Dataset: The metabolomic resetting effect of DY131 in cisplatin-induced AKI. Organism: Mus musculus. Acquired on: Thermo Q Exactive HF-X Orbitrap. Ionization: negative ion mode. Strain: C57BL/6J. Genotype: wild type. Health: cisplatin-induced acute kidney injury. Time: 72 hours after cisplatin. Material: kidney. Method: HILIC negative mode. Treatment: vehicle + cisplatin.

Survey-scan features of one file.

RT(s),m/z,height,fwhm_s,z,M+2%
338,132.945,1.2e5,7,-,-
338,590.831,1.2e5,5,-,-
338,490.857,9.3e4,6,-,-
338,129.055,8.8e4,33,-,-
339,196.072,1.6e5,4,-,-
339,137.995,1.2e5,7,-,-
339,294.902,1.1e5,10,-,-
339,392.880,8.4e4,5,-,-
339,179.037,8.0e4,6,-,-
340,244.093,9.6e4,4,-,-
340,102.018,4.8e4,4,-,-
340,94.029,3.9e4,29,-,-
341,132.029,5.4e4,7,-,-
341,206.154,4.6e4,6,-,-
341,137.023,4.1e4,22,-,-
341,164.071,3.3e4,5,-,-
341,280.236,3.1e4,8,-,-
342,173.056,2.4e5,5,-,-
342,216.098,1.4e5,4,-,-
342,253.092,9.7e4,4,-,-
342,242.043,6.5e4,5,-,-
342,105.018,5.2e4,29,-,-
342,149.044,4.6e4,7,-,-
342,123.030,3.1e4,5,-,-
342,199.968,3.0e4,11,-,-
342,167.012,2.9e4,7,-,-
342,145.049,2.9e4,16,-,-
343,123.901,1.8e5,28,-,-
343,189.087,1.8e5,3,-,-
343,116.933,1.3e5,18,-,-
343,199.097,9.8e4,5,-,-
343,276.090,9.2e4,4,-,-
343,125.899,7.6e4,28,-,-
343,133.013,6.4e4,22,-,-
343,143.070,5.2e4,26,-,-
343,125.034,3.6e4,7,-,-
343,182.031,3.1e4,27,-,-
343,303.232,2.2e4,26,-,-
343,210.016,2.0e4,6,-,-
343,74.024,1.8e4,26,-,-
343,237.091,9.5e3,7,-,-
344,100.003,3.1e4,29,-,-
344,432.815,1.1e4,6,-,-
345,165.039,2.0e5,8,-,-
345,112.998,8.3e4,29,-,-
346,202.119,9.4e4,9,-,-
346,162.939,5.3e4,8,-,-
346,236.860,2.3e4,12,-,-
346,132.867,2.1e4,11,-,-
346,334.837,1.8e4,8,-,-
346,234.975,1.5e4,25,-,-
347,148.039,4.4e4,19,-,-
347,211.081,1.7e4,5,-,-
349,91.029,2.6e4,27,-,-
349,306.171,1.3e4,13,-,-
350,125.017,2.1e5,3,-,-
350,282.252,3.2e4,18,-,-
350,284.267,2.2e4,9,-,-
350,235.981,2.0e4,10,-,-
350,366.104,1.9e4,4,-,-
351,215.092,2.9e4,5,-,-
352,197.081,7.6e4,4,-,-
352,169.086,3.8e4,5,-,-
352,153.029,3.6e4,8,-,-
352,265.075,1.2e4,12,-,-
353,167.020,2.6e5,4,-,-
353,144.065,5.9e4,13,-,-
354,419.063,4.8e4,7,-,-
354,196.001,4.2e4,12,-,-
354,418.067,1.2e4,5,-,-
354,241.011,3.9e4,5,-,-
354,106.040,1.3e4,12,-,-
356,217.107,1.3e5,9,-,-
356,205.082,1.1e5,3,-,-
356,174.991,7.0e4,27,-,-
356,184.097,2.2e4,3,-,-
356,105.959,1.7e4,8,-,-
356,271.228,9.5e3,8,-,-
357,126.030,5.7e4,29,-,-
357,236.918,9.2e3,8,-,-
358,125.034,2.5e4,13,-,-
358,207.050,2.4e4,8,-,-
358,220.007,1.9e4,10,-,-
358,104.042,1.8e4,14,-,-
359,230.102,1.3e5,4,-,-
359,172.957,6.4e4,23,-,-
359,209.045,3.9e4,5,-,-
359,123.055,2.8e4,22,-,-
359,186.113,1.6e4,23,-,-
359,134.864,1.2e4,7,-,-
359,228.990,8.3e3,5,-,-
360,163.023,1.9e5,9,-,-
360,215.092,1.2e5,4,-,-
360,145.061,4.4e4,5,-,-
360,78.958,3.6e4,4,-,-
360,280.236,2.9e4,16,-,-
360,297.243,2.3e4,26,-,-
360,264.040,2.0e4,8,-,-
360,192.066,1.6e4,22,-,-
360,237.061,1.3e4,18,-,-
360,240.035,1.2e4,9,-,-
361,199.035,9.8e4,5,-,-
361,359.098,9.4e4,4,-,-
361,229.107,6.0e4,5,-,-
361,96.968,5.3e4,28,-,-
361,92.024,2.1e4,22,-,-
361,196.993,1.9e4,11,-,-
361,246.059,1.2e4,6,-,-
361,335.039,1.1e4,10,-,-
361,80.964,7.1e3,7,-,-
362,190.016,3.9e4,6,-,-
362,252.017,2.6e4,4,-,-
363,129.018,8.8e4,4,-,-
363,156.029,4.7e4,7,-,-
363,374.093,4.4e4,8,-,-
363,204.051,1.7e4,12,-,-
363,235.953,1.5e4,6,-,-
363,208.045,1.2e4,5,-,-
364,138.019,8.8e4,29,-,-
364,216.050,3.4e4,6,-,-
364,234.007,3.3e4,5,-,-
364,282.251,2.9e4,7,-,-
364,250.038,2.5e4,7,-,-
364,315.080,2.2e4,10,-,-
364,255.109,2.0e4,6,-,-
364,207.063,1.2e4,5,-,-
365,181.013,1.1e5,5,-,-
365,168.102,1.8e4,27,-,-
365,203.868,7.8e3,11,-,-
366,242.102,4.1e4,4,-,-
366,173.985,3.3e4,6,-,-
367,327.180,3.6e4,27,-,-
368,514.672,6.1e4,4,-,-
368,309.170,4.5e4,27,-,-
369,117.018,1.4e5,4,-,-
370,398.052,2.7e5,4,-,-
370,252.046,1.8e5,4,-,-
372,113.023,1.2e5,15,-,-
373,302.121,1.5e5,3,-,-
374,172.957,2.7e5,3,-,-
374,163.024,6.2e4,6,-,-
375,171.102,9.7e4,30,-,-
376,123.901,1.6e5,58,-,-
376,259.130,1.2e5,5,-,-
376,125.899,6.8e4,31,-,-
376,215.091,4.5e4,4,-,-
378,131.034,2.7e5,7,-,-
378,137.034,3.4e4,7,-,-
378,160.910,3.0e4,10,-,-
378,294.029,3.0e4,16,-,-
378,280.028,2.2e4,8,-,-
379,174.991,4.5e4,15,-,-
379,146.023,3.4e4,11,-,-
379,340.067,3.0e4,4,-,-
379,282.251,2.6e4,18,-,-
379,92.024,2.0e4,17,-,-
379,188.935,1.3e4,4,-,-
380,156.000,2.8e4,5,-,-
381,173.092,9.9e4,5,-,-
381,232.093,4.1e4,4,-,-
381,421.065,2.1e4,4,-,-
381,293.176,1.9e4,15,-,-
382,159.029,2.7e5,5,-,-
382,183.076,4.8e4,5,-,-
382,102.055,4.4e4,6,-,-
382,209.056,3.8e4,5,-,-
382,242.079,3.6e4,5,-,-
382,218.006,2.6e4,9,-,-
382,162.055,2.6e4,14,-,-
382,104.042,1.7e4,7,-,-
382,124.039,7.3e4,10,-,-
382,182.031,2.9e4,12,-,-
382,284.267,1.7e4,7,-,-
382,235.181,1.1e4,6,-,-
383,71.013,5.5e4,5,-,-
383,186.040,1.5e4,6,-,-
384,290.020,1.5e5,4,-,-
384,320.037,5.9e4,13,-,-
384,105.018,4.0e4,31,-,-
384,306.076,4.0e4,9,-,-
384,166.983,3.5e4,15,-,-
384,100.003,2.9e4,15,-,-
384,272.992,2.8e4,8,-,-
384,158.081,2.3e4,5,-,-
385,135.029,2.2e5,8,-,-
385,230.066,1.5e5,9,-,-
385,193.034,9.5e4,7,-,-
385,191.019,3.3e4,7,-,-
385,302.073,2.7e4,6,-,-
385,154.036,2.2e4,8,-,-
385,309.039,2.1e4,7,-,-
385,132.867,1.9e4,8,-,-
386,172.957,1.0e5,5,-,-
386,213.051,8.5e4,5,-,-
386,187.060,8.0e4,5,-,-
386,212.092,5.8e4,15,-,-
386,235.953,4.0e4,9,-,-
386,196.993,3.5e4,10,-,-
386,102.018,3.4e4,6,-,-
386,82.953,2.5e4,12,-,-
